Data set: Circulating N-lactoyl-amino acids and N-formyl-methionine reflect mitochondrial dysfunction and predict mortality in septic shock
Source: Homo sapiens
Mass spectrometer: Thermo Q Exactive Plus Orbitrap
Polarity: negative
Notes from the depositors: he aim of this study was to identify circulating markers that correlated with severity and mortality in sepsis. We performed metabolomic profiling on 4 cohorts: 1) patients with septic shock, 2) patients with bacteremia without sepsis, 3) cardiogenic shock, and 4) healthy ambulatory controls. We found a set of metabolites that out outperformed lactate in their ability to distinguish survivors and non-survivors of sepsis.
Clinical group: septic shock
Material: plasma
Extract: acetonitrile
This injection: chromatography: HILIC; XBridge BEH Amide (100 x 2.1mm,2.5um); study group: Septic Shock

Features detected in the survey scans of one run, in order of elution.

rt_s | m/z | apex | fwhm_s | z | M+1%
449 | 344.959 | 5.4e4 | 52 | - | -
449 | 180.952 | 4.3e4 | 60 | - | -
449 | 368.976 | 3.8e4 | 43 | - | -
450 | 173.009 | 6.5e5 | 34 | - | -
450 | 85.030 | 2.2e5 | 145 | - | -
450 | 91.030 | 2.0e5 | 5 | - | -
450 | 200.945 | 4.4e4 | 66 | - | -
451 | 103.040 | 3.7e5 | 19 | - | -
451 | 410.987 | 3.7e4 | 44 | - | -
452 | 147.030 | 3.6e5 | 160 | - | -
452 | 270.943 | 4.8e4 | 53 | - | -
452 | 316.987 | 3.9e4 | 60 | - | -
454 | 201.136 | 3.7e5 | 13 | 1 | 11
454 | 310.979 | 8.4e4 | 64 | - | -
454 | 114.980 | 5.9e4 | 70 | - | -
454 | 283.139 | 4.3e4 | 13 | - | -
455 | 223.118 | 5.0e4 | 10 | - | -
456 | 182.988 | 4.9e4 | 58 | - | -
459 | 191.058 | 3.1e4 | 9 | - | -
461 | 246.981 | 2.8e5 | 53 | - | -
461 | 91.030 | 2.0e5 | 10 | - | -
461 | 286.974 | 9.7e4 | 51 | - | -
461 | 145.014 | 8.6e4 | 163 | - | -
461 | 305.023 | 7.2e4 | 49 | - | -
461 | 332.961 | 5.4e4 | 51 | - | -
463 | 116.929 | 5.1e5 | 34 | - | -
463 | 345.015 | 5.6e4 | 48 | - | -
463 | 320.914 | 3.3e4 | 38 | - | -
466 | 118.952 | 5.1e4 | 44 | - | -
466 | 190.930 | 4.5e4 | 22 | - | -
468 | 116.972 | 5.0e4 | 46 | - | -
469 | 298.932 | 1.2e5 | 42 | - | -
469 | 167.021 | 1.2e5 | 98 | - | -
469 | 328.984 | 9.7e4 | 54 | - | -
470 | 178.973 | 4.7e5 | 44 | 1 | 3
470 | 220.945 | 1.3e5 | 56 | - | -
470 | 142.996 | 7.4e4 | 79 | - | -
470 | 190.933 | 5.6e4 | 26 | - | -
470 | 204.913 | 4.3e4 | 48 | - | -
472 | 181.009 | 5.6e5 | 66 | - | -
472 | 204.971 | 1.8e5 | 54 | - | -
472 | 262.955 | 1.3e5 | 51 | - | -
472 | 360.935 | 3.1e4 | 32 | - | -
473 | 116.929 | 6.3e5 | 16 | - | -
473 | 100.986 | 2.3e5 | 288 | - | -
473 | 263.013 | 1.2e5 | 54 | - | -
473 | 302.948 | 5.7e4 | 53 | - | -
473 | 276.950 | 4.5e4 | 42 | - | -
474 | 200.986 | 8.6e4 | 42 | - | -
474 | 196.983 | 6.0e4 | 56 | - | -
474 | 183.016 | 4.4e4 | 64 | - | -
474 | 144.976 | 4.2e4 | 77 | - | -
475 | 282.958 | 2.2e5 | 42 | - | -
475 | 260.976 | 2.2e5 | 43 | - | -
475 | 364.961 | 9.5e4 | 44 | - | -
475 | 200.955 | 5.9e4 | 46 | - | -
475 | 380.935 | 5.7e4 | 41 | - | -
475 | 433.025 | 4.9e4 | 46 | - | -
475 | 254.961 | 4.0e4 | 23 | - | -
475 | 278.932 | 3.9e4 | 32 | - | -
475 | 314.905 | 3.3e4 | 37 | - | -
475 | 310.902 | 3.2e4 | 23 | - | -
477 | 190.018 | 3.0e4 | 62 | - | -
478 | 269.123 | 6.7e4 | 10 | - | -
479 | 187.120 | 3.4e5 | 11 | 1 | 11
482 | 375.066 | 1.3e5 | 12 | - | -
482 | 213.086 | 6.4e4 | 11 | - | -
482 | 419.114 | 6.2e4 | 11 | - | -
482 | 104.036 | 5.2e4 | 69 | - | -
482 | 397.048 | 4.1e4 | 9 | - | -
482 | 347.070 | 3.2e4 | 12 | - | -
482 | 127.051 | 3.1e4 | 70 | - | -
483 | 195.086 | 3.4e5 | 16 | 1 | 7
483 | 271.081 | 2.7e5 | 16 | 1 | 10
483 | 277.089 | 2.2e5 | 15 | 1 | 8
483 | 337.111 | 1.7e5 | 16 | 1 | 9
483 | 156.078 | 1.0e5 | 15 | - | -
483 | 327.176 | 7.1e4 | 9 | - | -
483 | 178.060 | 6.6e4 | 12 | - | -
483 | 359.093 | 6.3e4 | 12 | - | -
483 | 487.177 | 4.5e4 | 17 | - | -
483 | 413.023 | 4.3e4 | 18 | - | -
483 | 353.085 | 3.8e4 | 16 | - | -
483 | 533.204 | 3.3e4 | 7 | - | -
484 | 369.198 | 4.1e5 | 11 | 1 | 14
484 | 174.102 | 1.2e5 | 12 | - | -
484 | 305.048 | 1.2e5 | 17 | - | -
484 | 489.157 | 6.0e4 | 11 | - | -
484 | 191.108 | 5.1e4 | 6 | - | -
484 | 231.063 | 4.6e4 | 17 | - | -
484 | 385.172 | 4.3e4 | 10 | - | -
484 | 235.079 | 4.0e4 | 12 | - | -
484 | 258.082 | 3.3e4 | 13 | - | -
484 | 319.027 | 3.3e4 | 41 | - | -
485 | 451.201 | 9.5e4 | 12 | - | -
485 | 521.327 | 7.9e4 | 10 | - | -
485 | 391.180 | 3.3e4 | 11 | - | -
485 | 178.072 | 3.3e4 | 42 | - | -
487 | 293.063 | 3.4e5 | 17 | - | -
487 | 347.216 | 1.9e5 | 11 | 1 | 15
487 | 467.175 | 7.3e4 | 10 | - | -
487 | 391.041 | 6.7e4 | 17 | - | -
487 | 445.193 | 4.9e4 | 12 | - | -
487 | 211.060 | 3.6e4 | 20 | - | -
487 | 565.291 | 3.4e4 | 10 | - | -
488 | 135.030 | 4.2e5 | 109 | - | -
488 | 341.192 | 2.4e5 | 12 | 1 | 12
488 | 325.161 | 6.4e4 | 12 | - | -
488 | 423.195 | 6.4e4 | 11 | - | -
488 | 175.072 | 4.1e4 | 31 | - | -
488 | 299.170 | 3.9e4 | 26 | - | -
489 | 182.032 | 3.2e5 | 102 | 1 | 6
489 | 293.176 | 1.9e5 | 222 | - | -
489 | 189.124 | 1.6e5 | 11 | - | -
489 | 155.046 | 1.3e5 | 51 | - | -
489 | 107.046 | 9.5e4 | 69 | - | -
489 | 355.208 | 7.3e4 | 10 | - | -
489 | 193.035 | 5.7e4 | 24 | - | -
489 | 197.093 | 4.3e4 | 18 | - | -
489 | 221.031 | 3.2e4 | 36 | - | -
489 | 327.105 | 3.1e4 | 11 | - | -
490 | 154.062 | 9.1e5 | 24 | 1 | 6
490 | 309.037 | 4.6e4 | 17 | - | -
491 | 129.019 | 3.6e5 | 47 | - | -
491 | 195.051 | 2.8e5 | 94 | - | -
491 | 241.117 | 8.3e4 | 13 | - | -
491 | 118.051 | 8.1e4 | 47 | - | -
491 | 281.110 | 3.8e4 | 10 | - | -
491 | 160.111 | 3.7e4 | 8 | - | -
491 | 461.151 | 3.6e4 | 13 | - | -
491 | 96.978 | 3.2e4 | 71 | - | -
493 | 319.063 | 8.1e5 | 16 | 1 | 12
493 | 92.035 | 7.1e5 | 78 | - | -
493 | 94.981 | 6.9e5 | 240 | - | -
493 | 333.079 | 1.9e5 | 12 | - | -
493 | 313.186 | 1.6e5 | 15 | 1 | 14
493 | 313.089 | 1.2e5 | 15 | - | -
493 | 145.092 | 1.2e5 | 13 | - | -
493 | 145.104 | 1.2e5 | 12 | - | -
493 | 131.046 | 1.1e5 | 27 | - | -
493 | 279.073 | 8.5e4 | 11 | - | -
493 | 331.100 | 7.6e4 | 12 | - | -
493 | 327.201 | 6.5e4 | 11 | - | -
493 | 199.106 | 6.3e4 | 10 | - | -
493 | 146.046 | 6.0e4 | 173 | - | -
493 | 240.001 | 4.9e4 | 38 | - | -
493 | 361.111 | 4.5e4 | 12 | - | -
493 | 247.166 | 3.9e4 | 8 | - | -
493 | 145.039 | 3.8e4 | 6 | - | -
493 | 145.091 | 3.7e4 | 12 | - | -
493 | 203.068 | 3.7e4 | 37 | - | -
493 | 203.057 | 3.6e4 | 23 | - | -
493 | 439.169 | 3.2e4 | 13 | - | -
494 | 185.091 | 2.2e5 | 16 | - | -
494 | 267.094 | 1.0e5 | 16 | - | -
494 | 229.080 | 6.4e4 | 15 | - | -
494 | 243.075 | 5.7e4 | 15 | - | -
494 | 191.108 | 5.5e4 | 7 | - | -
494 | 190.931 | 5.1e4 | 6 | - | -
494 | 309.105 | 4.8e4 | 20 | - | -
494 | 397.042 | 4.3e4 | 18 | - | -
494 | 294.179 | 4.0e4 | 34 | - | -
494 | 241.086 | 3.9e4 | 16 | - | -
494 | 95.980 | 3.6e4 | 201 | - | -
495 | 227.101 | 2.3e5 | 30 | 1 | 10
495 | 265.057 | 2.1e5 | 18 | - | -
495 | 385.016 | 4.1e4 | 23 | - | -
495 | 278.000 | 3.4e4 | 66 | - | -
495 | 123.902 | 3.4e4 | 144 | - | -
496 | 139.026 | 4.3e4 | 69 | - | -
499 | 91.030 | 2.2e5 | 59 | - | -
499 | 347.060 | 7.2e4 | 22 | - | -
499 | 174.041 | 4.9e4 | 226 | - | -
499 | 163.025 | 4.7e4 | 134 | - | -
499 | 349.097 | 3.5e4 | 23 | - | -
505 | 250.981 | 3.5e4 | 35 | - | -
506 | 161.093 | 3.6e4 | 27 | - | -
510 | 373.003 | 3.2e4 | 55 | - | -
511 | 165.019 | 5.4e4 | 336 | - | -
511 | 455.006 | 3.9e4 | 55 | - | -
512 | 204.971 | 1.2e5 | 187 | - | -
512 | 190.932 | 6.3e4 | 9 | - | -
514 | 357.029 | 6.1e4 | 193 | - | -
515 | 173.130 | 1.8e5 | 11 | 1 | 10
515 | 295.005 | 6.9e4 | 54 | - | -
515 | 191.107 | 5.9e4 | 8 | - | -
518 | 116.929 | 5.4e5 | 37 | - | -
523 | 262.955 | 9.2e4 | 221 | - | -
524 | 116.929 | 5.5e5 | 20 | - | -
525 | 91.030 | 2.2e5 | 14 | - | -
526 | 114.936 | 3.3e4 | 183 | - | -
529 | 92.035 | 7.4e5 | 9 | - | -
531 | 73.030 | 5.4e5 | 98 | - | -
533 | 191.011 | 2.6e5 | 44 | - | -
533 | 191.050 | 5.0e4 | 38 | - | -
533 | 177.040 | 4.0e4 | 467 | - | -
533 | 590.004 | 3.5e4 | 57 | - | -
535 | 119.035 | 6.3e5 | 5 | - | -
535 | 465.990 | 6.6e4 | 52 | - | -
535 | 191.039 | 3.6e4 | 34 | - | -
535 | 191.037 | 3.3e4 | 75 | - | -
536 | 523.975 | 3.3e4 | 49 | - | -
538 | 190.932 | 7.2e4 | 6 | - | -
538 | 191.109 | 4.6e4 | 11 | - | -
538 | 190.990 | 4.4e4 | 45 | - | -
539 | 485.936 | 8.4e4 | 75 | - | -
539 | 191.003 | 3.4e4 | 24 | - | -
540 | 200.955 | 5.2e4 | 204 | - | -
541 | 346.000 | 2.8e5 | 53 | - | -
541 | 688.997 | 5.8e4 | 41 | 1 | 33
543 | 91.030 | 2.1e5 | 11 | - | -
543 | 344.013 | 6.8e4 | 56 | - | -
543 | 190.018 | 4.7e4 | 98 | - | -
543 | 561.930 | 4.0e4 | 53 | - | -
543 | 103.920 | 3.2e4 | 41 | - | -
544 | 129.019 | 3.1e5 | 18 | - | -
544 | 88.988 | 2.2e5 | 15 | - | -
544 | 508.001 | 8.7e4 | 67 | - | -
544 | 344.023 | 4.0e4 | 51 | - | -
545 | 344.017 | 1.0e5 | 53 | - | -
545 | 343.003 | 9.5e4 | 56 | - | -
549 | 116.928 | 5.9e5 | 6 | - | -
549 | 425.998 | 2.4e5 | 66 | 1 | 15
549 | 190.036 | 2.0e5 | 88 | - | -
549 | 463.954 | 1.9e5 | 74 | 1 | 14
549 | 343.978 | 8.8e4 | 52 | - | -
549 | 293.997 | 6.8e4 | 44 | - | -
549 | 583.913 | 5.2e4 | 55 | - | -
549 | 372.970 | 4.9e4 | 47 | - | -
550 | 119.035 | 6.5e5 | 27 | - | -
550 | 97.041 | 2.4e5 | 102 | - | -
550 | 191.012 | 2.3e5 | 48 | - | -
550 | 91.030 | 2.0e5 | 8 | - | -
550 | 710.979 | 6.2e4 | 39 | - | -
550 | 191.106 | 5.4e4 | 9 | - | -
552 | 342.000 | 8.5e5 | 62 | - | -
552 | 461.965 | 1.2e5 | 71 | - | -
553 | 294.993 | 2.3e5 | 62 | - | -
554 | 116.929 | 6.5e5 | 9 | - | -
555 | 300.005 | 5.8e4 | 47 | - | -
558 | 567.939 | 3.7e4 | 80 | - | -
558 | 190.929 | 3.6e4 | 8 | - | -
559 | 91.030 | 2.1e5 | 17 | - | -
559 | 191.109 | 7.6e4 | 6 | - | -
560 | 477.939 | 3.1e4 | 65 | - | -
562 | 190.932 | 6.9e4 | 13 | - | -
562 | 543.968 | 5.3e4 | 67 | - | -
563 | 273.891 | 4.5e4 | 94 | - | -
566 | 78.959 | 4.9e5 | 153 | - | -
566 | 190.991 | 3.3e4 | 50 | - | -
571 | 200.986 | 1.4e5 | 141 | - | -
578 | 191.013 | 1.3e5 | 30 | - | -
578 | 191.050 | 3.4e4 | 37 | - | -
580 | 136.033 | 3.3e5 | 148 | - | -
580 | 191.056 | 3.2e4 | 36 | - | -
581 | 91.030 | 2.1e5 | 14 | - | -
581 | 82.954 | 4.5e4 | 118 | - | -
582 | 129.019 | 2.3e5 | 123 | - | -
582 | 191.011 | 1.6e5 | 39 | - | -
584 | 98.949 | 4.5e4 | 162 | - | -
585 | 73.030 | 5.3e5 | 171 | - | -
585 | 246.981 | 1.9e5 | 220 | - | -
587 | 91.030 | 1.9e5 | 22 | - | -
591 | 191.108 | 5.3e4 | 6 | - | -
593 | 276.950 | 3.9e4 | 221 | - | -
598 | 380.935 | 5.4e4 | 168 | - | -
598 | 198.984 | 3.9e4 | 255 | - | -
598 | 302.948 | 3.7e4 | 127 | - | -
599 | 278.987 | 3.1e4 | 213 | - | -
608 | 298.932 | 1.2e5 | 257 | - | -
609 | 220.945 | 7.6e4 | 203 | - | -
611 | 328.984 | 7.3e4 | 208 | - | -
612 | 91.030 | 1.9e5 | 6 | - | -
618 | 278.932 | 6.2e4 | 215 | - | -
621 | 191.108 | 3.7e4 | 35 | - | -
626 | 172.950 | 3.1e4 | 97 | - | -
628 | 282.958 | 1.9e5 | 261 | - | -
635 | 91.030 | 1.9e5 | 23 | - | -
635 | 278.000 | 3.6e4 | 116 | - | -
637 | 286.974 | 5.3e4 | 186 | - | -
639 | 344.958 | 3.6e4 | 132 | - | -
641 | 91.030 | 1.8e5 | 17 | - | -
642 | 263.012 | 1.0e5 | 266 | - | -
643 | 345.015 | 5.3e4 | 213 | - | -
644 | 247.990 | 4.3e4 | 107 | - | -
656 | 360.935 | 4.3e4 | 188 | - | -
660 | 91.030 | 1.7e5 | 13 | - | -
661 | 314.905 | 3.9e4 | 249 | - | -
665 | 256.950 | 6.2e4 | 273 | - | -
665 | 191.107 | 3.2e4 | 9 | - | -
667 | 364.961 | 8.4e4 | 250 | - | -
669 | 91.030 | 1.6e5 | 34 | - | -
671 | 191.012 | 9.1e4 | 69 | - | -
672 | 216.928 | 1.3e5 | 283 | - | -
672 | 446.964 | 3.6e4 | 117 | - | -
674 | 223.020 | 1.7e5 | 377 | - | -
676 | 254.913 | 3.8e4 | 137 | - | -
677 | 178.973 | 6.0e5 | 279 | - | -
677 | 260.976 | 2.4e5 | 271 | - | -
678 | 305.023 | 9.3e4 | 245 | - | -
680 | 122.025 | 6.3e4 | 22 | - | -
681 | 198.918 | 3.7e4 | 211 | - | -
685 | 176.936 | 5.0e4 | 263 | - | -
686 | 191.108 | 3.3e4 | 9 | - | -
687 | 191.013 | 8.3e4 | 31 | - | -
687 | 77.016 | 4.0e4 | 344 | - | -
691 | 103.040 | 4.3e5 | 445 | - | -
691 | 75.009 | 2.8e5 | 163 | - | -
695 | 246.950 | 7.4e4 | 198 | - | -
698 | 276.895 | 3.7e4 | 180 | - | -
702 | 191.011 | 9.6e4 | 61 | - | -
702 | 387.026 | 3.3e4 | 220 | - | -
703 | 172.950 | 3.2e4 | 68 | - | -
704 | 194.946 | 1.0e5 | 279 | - | -
706 | 78.959 | 4.3e5 | 102 | - | -
706 | 91.030 | 1.6e5 | 7 | - | -
708 | 191.108 | 3.3e4 | 13 | - | -
712 | 174.947 | 5.1e5 | 316 | - | -
713 | 91.030 | 1.3e5 | 8 | - | -
715 | 122.025 | 5.9e4 | 34 | - | -
723 | 91.030 | 1.3e5 | 10 | - | -
724 | 344.005 | 5.9e4 | 230 | - | -
732 | 91.030 | 1.3e5 | 18 | - | -
732 | 191.011 | 8.6e4 | 31 | - | -
733 | 92.035 | 7.3e5 | 368 | - | -
738 | 173.957 | 4.3e5 | 213 | - | -
742 | 234.914 | 1.0e5 | 135 | - | -
742 | 191.012 | 8.2e4 | 22 | - | -
744 | 172.950 | 3.2e4 | 39 | - | -
746 | 252.924 | 1.7e5 | 137 | - | -
749 | 191.011 | 8.3e4 | 47 | - | -
750 | 91.030 | 1.3e5 | 12 | - | -
750 | 191.012 | 7.5e4 | 59 | - | -
751 | 312.891 | 4.5e4 | 119 | - | -
755 | 330.902 | 4.5e4 | 120 | - | -
764 | 91.030 | 1.2e5 | 12 | - | -
775 | 350.861 | 5.8e4 | 235 | - | -
805 | 172.950 | 3.6e4 | 63 | - | -
811 | 92.975 | 3.6e4 | 465 | - | -
813 | 273.891 | 1.0e5 | 86 | - | -
817 | 135.030 | 8.2e4 | 13 | - | -
820 | 96.970 | 7.2e5 | 38 | - | -
820 | 191.013 | 4.9e4 | 17 | - | -
821 | 191.011 | 5.0e4 | 26 | - | -
824 | 255.880 | 3.7e4 | 97 | - | -
833 | 234.976 | 1.9e5 | 161 | - | -
833 | 236.971 | 5.2e4 | 108 | - | -
842 | 166.984 | 7.6e5 | 277 | - | -
842 | 173.957 | 6.7e5 | 78 | - | -
846 | 293.176 | 4.2e5 | 10 | 1 | 19
846 | 467.141 | 6.5e4 | 9 | 1 | 25
847 | 371.868 | 3.3e4 | 64 | - | -
849 | 141.020 | 3.3e4 | 5 | - | -
850 | 130.061 | 4.4e4 | 254 | - | -
850 | 185.155 | 3.2e4 | 8 | - | -
851 | 265.148 | 1.6e5 | 5 | - | -
851 | 122.025 | 7.2e4 | 138 | - | -
853 | 311.169 | 2.1e5 | 5 | - | -
853 | 227.202 | 1.3e5 | 5 | - | -
853 | 297.153 | 6.4e4 | 5 | - | -
853 | 271.228 | 3.9e4 | 7 | - | -
853 | 299.259 | 3.8e4 | 5 | - | -
853 | 297.244 | 3.7e4 | 7 | - | -
854 | 325.184 | 2.3e5 | 5 | - | -
854 | 106.041 | 1.7e5 | 22 | - | -
854 | 339.200 | 9.5e4 | 5 | - | -
854 | 281.249 | 9.5e4 | 5 | - | -
854 | 241.217 | 8.3e4 | 5 | - | -
854 | 116.025 | 7.2e4 | 14 | - | -
854 | 305.927 | 3.9e4 | 64 | - | -
855 | 118.041 | 1.7e5 | 21 | - | -
855 | 352.213 | 1.5e5 | 7 | 1 | 21
855 | 220.971 | 1.3e5 | 111 | - | -
855 | 130.041 | 1.3e5 | 9 | - | -
855 | 120.057 | 1.1e5 | 16 | - | -
855 | 285.989 | 9.2e4 | 55 | - | -
855 | 144.057 | 7.8e4 | 10 | - | -
855 | 269.249 | 5.3e4 | 5 | - | -
855 | 221.155 | 4.6e4 | 7 | - | -
857 | 91.030 | 4.4e5 | 25 | - | -
857 | 132.057 | 7.0e4 | 16 | - | -
857 | 235.121 | 5.6e4 | 7 | - | -
857 | 222.968 | 5.1e4 | 103 | - | -
857 | 229.002 | 4.9e4 | 77 | - | -
857 | 292.192 | 4.0e4 | 6 | - | -
857 | 117.046 | 3.8e4 | 12 | - | -
857 | 181.052 | 3.5e4 | 9 | - | -
858 | 227.005 | 6.7e5 | 88 | - | -
858 | 244.961 | 1.6e5 | 93 | - | -
858 | 142.041 | 8.8e4 | 10 | - | -
858 | 156.057 | 4.0e4 | 13 | - | -
862 | 74.025 | 6.0e4 | 16 | - | -
863 | 304.928 | 1.7e5 | 73 | - | -
863 | 391.289 | 8.6e4 | 8 | 1 | 25
864 | 173.957 | 8.7e5 | 22 | - | -
864 | 233.978 | 1.0e5 | 136 | - | -
864 | 262.955 | 7.3e4 | 59 | - | -
864 | 172.950 | 6.2e4 | 30 | - | -
864 | 228.004 | 6.2e4 | 88 | - | -
866 | 329.030 | 5.4e4 | 47 | - | -
